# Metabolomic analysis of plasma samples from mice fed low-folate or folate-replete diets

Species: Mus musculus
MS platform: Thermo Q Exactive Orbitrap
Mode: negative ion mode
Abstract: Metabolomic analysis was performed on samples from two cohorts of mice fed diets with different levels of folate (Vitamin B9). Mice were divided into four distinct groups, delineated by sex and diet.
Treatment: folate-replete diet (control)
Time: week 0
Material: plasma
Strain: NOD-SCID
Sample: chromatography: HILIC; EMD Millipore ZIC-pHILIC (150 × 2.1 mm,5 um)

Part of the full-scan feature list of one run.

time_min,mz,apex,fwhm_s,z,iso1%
10.83,259.013,4.8e4,16,-,-
10.83,298.025,4.2e4,13,-,-
10.83,323.063,4.1e4,15,-,-
10.83,486.857,3.7e4,6,-,-
10.83,601.140,3.3e4,8,-,-
10.83,295.881,3.3e4,8,-,-
10.83,426.891,3.2e4,9,-,-
10.85,103.004,2.1e5,11,-,-
10.85,330.954,8.9e4,8,-,-
10.85,434.815,8.2e4,7,-,-
10.85,176.944,7.3e4,8,-,-
10.85,456.848,7.2e4,31,-,-
10.85,254.921,6.7e4,8,-,-
10.85,156.937,6.4e4,38,-,-
10.85,416.829,5.6e4,33,-,-
10.85,571.042,4.8e4,9,-,-
10.85,355.089,4.2e4,13,-,-
10.85,135.945,3.9e4,60,-,-
10.87,374.848,3.1e5,25,1,16
10.87,333.060,3.0e5,11,1,11
10.87,392.858,1.4e5,23,1,27
10.87,315.880,1.4e5,23,-,-
10.87,255.913,1.3e5,12,-,-
10.87,316.878,9.1e4,11,-,-
10.87,256.911,9.1e4,19,-,-
10.87,232.903,8.0e4,28,-,-
10.87,332.891,7.0e4,20,-,-
10.87,216.917,5.8e4,32,-,-
10.87,436.804,4.9e4,11,-,-
10.87,470.836,4.1e4,7,-,-
10.87,297.870,3.9e4,14,-,-
10.87,514.780,3.9e4,12,-,-
10.87,174.955,3.8e4,7,-,-
10.87,288.997,3.6e4,11,-,-
10.89,394.847,3.3e5,15,1,10
10.89,414.847,2.2e5,13,-,-
10.89,115.004,1.9e5,4,-,-
10.89,434.865,1.7e5,20,-,-
10.89,454.840,1.6e5,20,-,-
10.89,259.023,1.5e5,15,-,-
10.89,163.025,1.4e5,18,-,-
10.89,361.008,7.0e4,19,-,-
10.89,196.895,6.1e4,13,-,-
10.89,454.814,5.4e4,12,-,-
10.89,256.918,4.6e4,22,-,-
10.89,406.035,4.4e4,14,-,-
10.89,460.836,3.7e4,32,-,-
10.89,330.871,3.6e4,25,-,-
10.91,198.918,3.6e5,32,-,-
10.91,158.926,2.3e5,16,-,-
10.91,412.883,2.1e5,15,-,-
10.91,277.034,1.4e5,14,-,-
10.91,512.824,1.3e5,9,-,-
10.91,280.910,1.1e5,21,-,-
10.91,289.040,1.1e5,11,-,-
10.91,534.805,9.5e4,13,-,-
10.91,285.020,9.3e4,11,-,-
10.91,237.903,8.1e4,22,-,-
10.91,98.974,6.8e4,20,-,-
10.91,330.880,6.5e4,16,-,-
10.91,378.888,6.0e4,16,-,-
10.91,434.852,5.9e4,25,-,-
10.91,360.877,4.8e4,13,-,-
10.91,253.051,3.4e4,21,-,-
10.91,654.766,3.0e4,8,-,-
10.93,436.829,1.2e5,14,-,-
10.93,474.814,1.0e5,8,-,-
10.93,221.061,9.3e4,12,-,-
10.93,299.016,8.1e4,13,-,-
10.93,532.844,7.3e4,14,-,-
10.93,283.031,6.5e4,19,-,-
10.93,438.854,5.0e4,20,-,-
10.93,196.951,4.8e4,14,-,-
10.93,418.855,3.4e4,29,-,-
10.93,461.161,3.0e4,23,-,-
10.95,358.888,1.3e5,32,-,-
10.95,412.870,9.7e4,20,-,-
10.95,168.991,8.0e4,9,-,-
10.95,238.900,7.1e4,22,-,-
10.95,362.997,5.6e4,13,-,-
10.95,496.795,5.3e4,22,-,-
10.95,518.820,3.9e4,15,-,-
10.95,153.067,3.9e4,21,-,-
10.95,352.891,3.7e4,14,-,-
10.95,376.837,3.6e4,11,-,-
10.95,201.039,3.3e4,7,-,-
10.95,540.802,3.2e4,18,-,-
10.95,472.822,3.1e4,21,-,-
10.97,254.937,9.6e4,12,-,-
10.97,321.064,6.9e4,8,-,-
10.97,574.800,4.6e4,11,-,-
10.97,458.852,4.4e4,20,-,-
10.97,118.041,3.3e4,22,-,-
10.97,428.848,3.3e4,11,-,-
10.97,504.012,3.2e4,12,-,-
10.97,173.082,3.1e4,65,-,-
10.99,316.955,2.3e5,13,-,-
10.99,133.009,1.6e5,9,-,-
10.99,238.978,9.7e4,11,-,-
10.99,467.092,7.0e4,12,-,-
10.99,317.148,6.5e4,13,-,-
10.99,315.958,5.2e4,14,-,-
10.99,132.973,5.1e4,8,-,-
10.99,554.826,5.1e4,15,-,-
10.99,556.789,4.1e4,12,-,-
10.99,221.948,3.3e4,9,-,-
10.99,241.218,3.2e4,32,-,-
11.01,235.992,1.5e5,16,-,-
11.01,272.948,8.5e4,11,-,-
11.01,72.993,5.4e4,11,-,-
11.01,190.036,4.2e4,20,-,-
11.01,314.895,3.7e4,22,-,-
11.03,308.058,2.5e5,47,-,-
11.03,356.863,2.2e5,29,-,-
11.03,71.014,1.7e5,12,-,-
11.03,118.952,1.5e5,59,-,-
11.03,313.970,1.3e5,16,-,-
11.03,476.822,1.1e5,23,-,-
11.03,194.869,1.0e5,200,-,-
11.03,394.932,6.7e4,13,-,-
11.03,275.022,6.0e4,6,-,-
11.03,340.877,5.6e4,29,-,-
11.03,525.994,5.5e4,22,-,-
11.03,352.863,5.0e4,26,-,-
11.03,315.967,4.9e4,11,-,-
11.03,316.963,3.4e4,19,-,-
11.04,392.944,1.5e5,14,-,-
11.04,252.974,6.1e4,11,-,-
11.04,152.928,6.0e4,71,-,-
11.04,318.878,5.8e4,16,-,-
11.04,436.866,3.9e4,27,-,-
11.04,232.894,3.5e4,19,-,-
11.06,125.900,1.9e5,8,-,-
11.06,107.934,1.0e5,220,-,-
11.06,189.005,8.6e4,12,-,-
11.06,478.846,3.6e4,25,-,-
11.08,121.030,3.7e5,83,-,-
11.08,105.020,1.2e5,39,-,-
11.08,396.855,1.1e5,36,-,-
11.08,136.950,7.4e4,60,-,-
11.08,294.907,6.8e4,41,-,-
11.08,272.924,3.0e4,28,-,-
11.10,136.962,5.7e4,51,-,-
11.10,516.814,3.6e4,32,-,-
11.10,254.876,3.2e4,39,-,-
11.12,220.900,9.2e4,35,-,-
11.12,391.948,4.9e4,9,-,-
11.12,278.921,4.8e4,44,-,-
11.12,84.009,4.1e4,150,-,-
11.12,195.052,3.3e4,46,-,-
11.14,424.050,9.7e4,21,-,-
11.16,276.896,1.8e5,40,-,-
11.16,200.944,9.8e4,42,-,-
11.16,254.921,9.7e4,34,-,-
11.16,385.115,7.6e4,14,-,-
11.16,428.017,5.4e4,36,-,-
11.16,259.914,3.5e4,49,-,-
11.16,343.068,3.1e4,11,-,-
11.18,235.914,1.8e5,29,-,-
11.18,286.014,6.8e4,51,-,-
11.18,888.572,3.9e4,15,-,-
11.18,432.825,3.7e4,24,-,-
11.20,390.870,2.3e5,28,1,23
11.20,372.859,1.6e5,29,1,22
11.20,338.888,1.4e5,40,-,-
11.20,348.913,8.6e4,28,-,-
11.20,307.152,8.1e4,16,-,-
11.20,416.866,5.5e4,25,-,-
11.20,335.158,5.2e4,9,-,-
11.20,450.838,5.1e4,32,-,-
11.20,468.847,4.0e4,25,-,-
11.20,300.904,3.6e4,39,-,-
11.20,214.884,3.3e4,42,-,-
11.20,354.874,3.3e4,24,-,-
11.22,294.881,2.8e5,28,-,-
11.22,408.880,1.5e5,26,1,28
11.22,313.891,1.4e5,32,-,-
11.22,175.947,1.2e5,49,-,-
11.22,260.911,1.1e5,57,-,-
11.22,238.911,7.6e4,34,-,-
11.22,176.944,6.3e4,35,-,-
11.22,358.870,4.2e4,39,-,-
11.22,337.892,3.9e4,47,-,-
11.22,203.068,3.7e4,12,-,-
11.24,125.900,1.8e5,71,-,-
11.24,421.067,1.5e5,18,-,-
11.24,253.924,1.2e5,35,1,29
11.24,298.878,7.2e4,27,-,-
11.24,356.899,6.7e4,41,-,-
11.24,486.857,5.0e4,18,-,-
11.24,199.098,4.4e4,16,-,-
11.24,217.036,3.2e4,9,-,-
11.26,260.893,7.7e4,35,-,-
11.26,380.870,5.4e4,42,-,-
11.26,295.881,4.5e4,30,-,-
11.26,376.856,3.6e4,40,-,-
11.28,176.952,3.5e4,45,-,-
11.30,270.935,3.7e4,31,-,-
11.32,229.047,1.8e5,20,-,-
11.32,196.929,1.4e5,71,-,-
